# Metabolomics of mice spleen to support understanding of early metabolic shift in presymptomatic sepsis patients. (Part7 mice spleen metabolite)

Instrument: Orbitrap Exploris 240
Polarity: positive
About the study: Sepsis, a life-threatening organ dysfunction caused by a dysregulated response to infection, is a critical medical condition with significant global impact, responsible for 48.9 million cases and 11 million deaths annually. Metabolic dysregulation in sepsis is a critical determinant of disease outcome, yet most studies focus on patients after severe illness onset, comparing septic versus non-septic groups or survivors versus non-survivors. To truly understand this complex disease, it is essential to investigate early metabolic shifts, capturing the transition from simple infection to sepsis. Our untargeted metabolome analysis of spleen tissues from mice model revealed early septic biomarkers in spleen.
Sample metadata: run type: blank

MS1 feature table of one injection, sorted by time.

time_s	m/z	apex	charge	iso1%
865	244.227	6.9e4	-	-
865	383.352	6.4e4	-	-
865	518.813	6.2e4	-	-
865	287.269	5.5e4	-	-
866	553.116	7.9e4	-	-
866	506.192	7.5e4	-	-
866	341.269	7.4e4	-	-
866	155.118	5.1e4	-	-
866	691.350	7.9e4	-	-
866	359.243	7.2e4	-	-
866	315.253	5.7e4	-	-
866	336.326	5.4e4	-	-
866	587.868	5.3e4	-	-
867	326.147	7.2e4	-	-
867	210.110	7.0e4	-	-
867	230.183	5.1e4	-	-
868	172.170	6.8e4	-	-
868	496.421	6.2e4	-	-
868	337.932	5.9e4	-	-
868	123.055	5.6e4	-	-
868	653.407	6.7e4	-	-
868	119.086	5.6e4	-	-
868	148.097	5.0e4	-	-
868	152.969	5.0e4	-	-
869	356.279	1.8e5	-	-
869	265.180	1.0e5	-	-
869	327.078	8.9e4	-	-
869	127.112	7.3e4	-	-
869	268.227	6.6e4	-	-
869	158.962	5.8e4	-	-
870	760.463	6.3e4	-	-
870	129.048	6.0e4	-	-
870	207.174	5.8e4	-	-
870	328.012	5.5e4	-	-
870	533.341	8.2e4	-	-
870	135.969	5.6e4	-	-
871	156.102	5.5e4	-	-
871	532.711	5.2e4	-	-
872	489.315	7.8e4	-	-
872	549.507	7.8e4	-	-
872	684.203	7.5e4	-	-
872	347.125	6.7e4	-	-
872	445.288	5.8e4	-	-
872	177.112	5.1e4	-	-
872	467.301	8.1e4	-	-
872	701.410	7.6e4	-	-
872	570.458	6.6e4	-	-
872	237.221	6.1e4	-	-
872	700.427	5.7e4	-	-
872	587.869	5.5e4	-	-
872	184.133	5.5e4	-	-
873	207.159	7.1e4	-	-
873	133.959	6.8e4	-	-
873	246.243	5.8e4	-	-
873	332.289	5.5e4	-	-
874	595.372	6.2e4	-	-
874	202.144	5.7e4	-	-
874	112.039	4.8e4	-	-
874	518.813	6.8e4	-	-
874	85.101	6.1e4	-	-
874	237.148	6.0e4	-	-
874	114.066	5.4e4	-	-
875	334.308	1.1e5	-	-
875	601.374	7.9e4	-	-
875	446.802	6.5e4	-	-
875	104.071	5.8e4	-	-
875	684.296	5.4e4	-	-
876	230.890	7.0e4	-	-
876	380.301	6.6e4	-	-
876	181.987	6.3e4	-	-
876	647.559	6.2e4	-	-
876	511.327	8.3e4	-	-
876	285.298	8.0e4	-	-
876	206.988	7.8e4	-	-
876	88.039	5.7e4	-	-
877	491.309	8.0e4	-	-
877	380.337	7.7e4	-	-
877	187.096	6.9e4	-	-
877	454.767	6.4e4	-	-
877	132.102	5.7e4	-	-
877	376.819	4.6e4	-	-
878	481.817	9.3e4	-	-
878	496.421	7.3e4	-	-
878	121.954	6.3e4	-	-
878	313.310	7.0e4	-	-
878	246.178	6.5e4	-	-
878	591.496	6.4e4	-	-
879	503.799	6.4e4	-	-
879	656.400	5.1e4	-	-
880	609.881	6.9e4	-	-
880	229.143	6.4e4	-	-
880	96.044	5.6e4	-	-
880	250.188	5.0e4	-	-
880	218.212	6.7e4	-	-
881	192.008	6.4e4	-	-
881	175.036	6.1e4	-	-
881	119.086	6.1e4	-	-
881	167.070	5.1e4	-	-
881	439.379	5.0e4	-	-
882	521.773	8.5e4	-	-
882	446.802	7.6e4	-	-
882	106.086	6.7e4	-	-
882	397.271	6.3e4	-	-
882	114.055	6.1e4	-	-
882	73.969	5.4e4	-	-
882	376.819	5.2e4	-	-
882	104.071	6.3e4	-	-
882	114.066	6.0e4	-	-
883	566.570	6.9e4	-	-
883	716.437	6.6e4	-	-
883	143.107	6.4e4	-	-
883	148.973	6.3e4	-	-
883	431.777	6.2e4	-	-
883	200.165	5.9e4	-	-
883	152.969	5.7e4	-	-
884	579.362	7.7e4	-	-
884	210.110	6.2e4	-	-
884	302.305	5.0e4	-	-
884	551.345	7.1e4	-	-
884	89.964	6.5e4	-	-
884	221.154	5.9e4	-	-
885	113.096	8.1e4	-	-
885	87.086	7.9e4	-	-
885	496.421	5.4e4	-	-
886	452.395	7.6e4	-	-
886	245.051	7.0e4	-	-
887	158.962	6.0e4	-	-
887	499.765	5.3e4	-	-
887	601.375	1.1e5	-	-
887	184.133	7.0e4	-	-
887	85.101	6.7e4	-	-
887	135.969	6.3e4	-	-
887	423.275	6.1e4	-	-
887	267.268	5.7e4	-	-
887	253.946	5.3e4	-	-
888	511.328	5.1e4	-	-
889	158.118	4.6e4	-	-
889	412.378	2.7e5	1	30
889	700.427	8.0e4	-	-
889	233.175	6.1e4	-	-
889	156.102	6.0e4	-	-
889	191.143	4.9e4	-	-
890	268.227	6.3e4	-	-
890	220.935	6.0e4	-	-
891	88.022	6.4e4	-	-
891	129.048	6.3e4	-	-
891	209.138	5.7e4	-	-
891	174.992	5.5e4	-	-
891	155.047	7.4e4	-	-
891	242.211	6.7e4	-	-
891	97.101	6.2e4	-	-
891	225.185	5.5e4	-	-
891	653.406	5.5e4	-	-
892	647.559	5.8e4	-	-
892	142.086	5.2e4	-	-
893	215.164	6.0e4	-	-
893	180.102	5.8e4	-	-
893	305.245	8.7e4	-	-
893	133.962	6.3e4	-	-
893	446.802	6.0e4	-	-
893	256.300	5.9e4	-	-
893	218.211	5.9e4	-	-
895	804.489	6.6e4	-	-
895	265.253	6.4e4	-	-
895	245.051	6.3e4	-	-
896	175.036	5.9e4	-	-
896	308.279	4.7e4	-	-
897	309.241	6.2e4	-	-
